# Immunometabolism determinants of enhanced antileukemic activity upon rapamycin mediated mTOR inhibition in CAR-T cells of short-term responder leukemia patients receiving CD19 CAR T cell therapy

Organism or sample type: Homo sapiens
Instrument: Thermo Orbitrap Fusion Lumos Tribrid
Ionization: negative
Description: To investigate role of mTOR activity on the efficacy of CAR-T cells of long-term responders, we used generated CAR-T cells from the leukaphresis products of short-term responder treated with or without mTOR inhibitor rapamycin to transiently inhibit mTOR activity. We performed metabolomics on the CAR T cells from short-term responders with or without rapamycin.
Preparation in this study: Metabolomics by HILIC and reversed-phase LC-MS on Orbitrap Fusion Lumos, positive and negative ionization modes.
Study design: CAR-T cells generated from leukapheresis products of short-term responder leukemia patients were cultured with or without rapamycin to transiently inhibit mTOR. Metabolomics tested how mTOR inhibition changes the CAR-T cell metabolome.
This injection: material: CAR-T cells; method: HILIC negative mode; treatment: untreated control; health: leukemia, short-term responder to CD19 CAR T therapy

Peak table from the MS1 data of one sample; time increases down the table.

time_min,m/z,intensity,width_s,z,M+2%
10.89,229.0481,1.6e5,4,-,-
10.89,385.0687,1.5e5,4,-,-
10.89,542.1521,1.4e5,4,-,-
10.89,133.0602,1.2e5,3,-,-
10.89,99.0088,1.1e5,2,-,-
10.89,761.1798,1.1e5,3,-,-
10.89,363.0872,1.0e5,4,-,-
10.89,149.0644,9.8e4,4,-,-
10.89,258.0303,9.4e4,5,-,-
10.89,247.0532,8.6e4,3,-,-
10.89,717.2154,7.9e4,3,-,-
10.89,402.0335,7.3e4,3,-,-
10.89,327.1351,6.5e4,3,-,-
10.89,419.6669,6.4e4,5,-,-
10.89,371.0990,6.2e4,5,-,-
10.89,341.0950,5.7e4,3,-,-
10.89,738.1952,5.5e4,2,-,-
10.89,153.0863,5.4e4,4,-,-
10.89,581.1114,5.0e4,3,-,-
10.89,341.1054,4.5e4,3,-,-
10.89,559.1258,4.4e4,4,-,-
10.89,166.9937,4.4e4,57,-,-
10.89,269.0350,4.3e4,4,-,-
10.90,287.0457,1.6e5,4,-,-
10.90,564.1335,1.3e5,4,-,-
10.90,201.9970,8.2e4,5,-,-
10.90,113.9890,8.2e4,102,-,-
10.90,271.0297,7.6e4,5,-,-
10.90,189.0266,7.5e4,5,-,-
10.90,267.0845,6.3e4,7,-,-
10.90,254.0525,6.3e4,5,-,-
10.90,363.0771,6.0e4,4,-,-
10.90,150.8158,5.7e4,2,-,-
10.90,293.0118,5.6e4,4,-,-
10.90,265.0641,4.8e4,4,-,-
10.90,149.0946,4.6e4,3,-,-
10.90,313.0615,4.6e4,4,-,-
10.90,249.0389,4.5e4,4,-,-
10.91,337.0589,3.6e5,4,-,-
10.91,451.0981,1.6e5,3,-,-
10.91,194.9059,1.5e5,6,-,-
10.91,419.0619,9.9e4,3,-,-
10.91,208.9346,8.7e4,2,-,-
10.91,264.0660,5.7e4,2,-,-
10.92,172.9580,2.1e5,3,-,-
10.92,381.1252,2.0e5,3,-,-
10.92,607.1942,1.7e5,2,-,-
10.92,629.1765,1.7e5,3,-,-
10.92,141.0231,1.6e5,13,-,-
10.92,129.0558,1.3e5,29,-,-
10.92,232.9250,1.2e5,3,-,-
10.92,196.9943,7.1e4,3,-,-
10.92,432.1302,4.3e4,3,-,-
10.93,411.0568,4.9e5,2,-,-
10.93,515.1370,1.6e5,2,-,-
10.93,693.2145,1.2e5,3,-,-
10.93,295.0502,1.1e5,2,-,-
10.93,377.1000,7.4e4,6,-,-
10.93,125.8999,7.0e4,73,-,-
10.93,410.1484,5.7e4,4,-,-
10.93,114.9363,4.4e4,14,-,-
10.94,75.0088,2.8e5,4,-,-
10.94,403.1395,5.5e4,6,-,-
10.94,173.0459,5.3e4,5,-,-
10.94,114.9206,4.8e4,5,-,-
10.95,671.2332,1.1e5,3,1,-
10.95,101.0608,6.8e4,13,-,-
10.95,99.0452,5.2e4,9,-,-
10.95,285.9786,4.9e4,4,-,-
10.95,341.9661,4.5e4,6,-,-
10.96,191.0198,2.7e5,4,-,-
10.96,171.0663,2.3e5,5,-,-
10.96,735.2721,1.7e5,4,1,-
10.96,285.9998,1.4e5,9,-,-
10.96,99.0088,1.2e5,5,-,-
10.96,243.0095,9.7e4,58,-,-
10.96,235.0225,8.8e4,6,-,-
10.96,127.0764,5.5e4,4,-,-
10.96,240.0032,5.0e4,6,-,-
10.96,215.0927,4.4e4,8,-,-
10.96,240.0833,4.4e4,6,-,-
10.97,195.0448,3.0e5,4,-,-
10.97,757.2532,1.9e5,5,1,18
10.97,466.0717,1.0e5,4,-,-
10.97,245.9836,9.6e4,7,-,-
10.97,79.9553,9.4e4,5,-,-
10.97,335.0679,6.9e4,6,-,-
10.97,103.0037,6.3e4,9,-,-
10.97,136.0070,5.8e4,5,-,-
10.97,165.0194,5.3e4,8,-,-
10.97,337.0169,4.6e4,3,-,-
10.97,83.0503,4.4e4,4,-,-
10.97,105.0194,4.2e4,6,-,-
10.98,131.0350,2.6e5,7,-,-
10.98,449.1749,1.7e5,4,-,-
10.98,406.0506,1.4e5,4,-,-
10.98,333.0789,9.0e4,4,-,-
10.98,241.0637,6.4e4,5,-,-
10.98,513.1462,6.3e4,5,-,-
10.98,165.9816,5.4e4,5,-,-
